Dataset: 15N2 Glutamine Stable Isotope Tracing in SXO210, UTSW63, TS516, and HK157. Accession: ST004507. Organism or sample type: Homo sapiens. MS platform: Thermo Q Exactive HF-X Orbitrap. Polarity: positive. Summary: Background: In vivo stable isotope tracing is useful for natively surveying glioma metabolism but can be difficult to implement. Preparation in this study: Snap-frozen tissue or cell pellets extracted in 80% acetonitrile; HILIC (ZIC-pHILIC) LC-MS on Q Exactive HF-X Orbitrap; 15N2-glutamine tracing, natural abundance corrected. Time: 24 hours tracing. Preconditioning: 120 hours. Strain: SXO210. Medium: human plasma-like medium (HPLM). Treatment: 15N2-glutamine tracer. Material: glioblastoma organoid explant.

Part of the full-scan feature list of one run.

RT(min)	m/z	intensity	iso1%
1.10	280.263	1.6e6	-
1.10	251.046	1.3e6	-
1.10	149.060	1.3e6	-
1.10	208.169	1.2e6	-
1.10	431.383	1.1e6	-
1.10	191.143	1.1e6	-
1.10	97.065	1.1e6	-
1.10	105.070	1.0e6	-
1.10	173.132	9.6e5	-
1.10	93.070	9.5e5	-
1.10	284.294	8.1e5	-
1.10	163.148	7.9e5	-
1.10	802.604	5.4e5	-
1.10	163.075	5.4e5	-
1.10	716.530	3.9e5	-
1.12	471.331	1.6e6	-
1.12	296.258	1.4e6	-
1.12	502.373	1.4e6	-
1.12	272.258	1.2e6	-
1.12	635.489	1.2e6	94
1.12	115.075	1.1e6	-
1.12	458.347	9.2e5	-
1.12	369.227	8.7e5	-
1.12	537.339	8.5e5	-
1.12	80.049	8.2e5	-
1.12	273.169	8.2e5	-
1.12	421.284	8.1e5	-
1.12	757.637	7.8e5	-
1.12	133.065	7.7e5	-
1.12	315.180	6.8e5	-
1.12	294.242	6.8e5	-
1.12	125.096	6.3e5	-
1.12	111.080	6.1e5	-
1.12	638.470	5.6e5	-
1.12	277.216	5.4e5	-
1.12	261.133	4.7e5	-
1.14	405.260	1.7e6	-
1.14	384.772	1.2e6	-
1.14	694.033	1.1e6	-
1.14	616.459	9.8e5	-
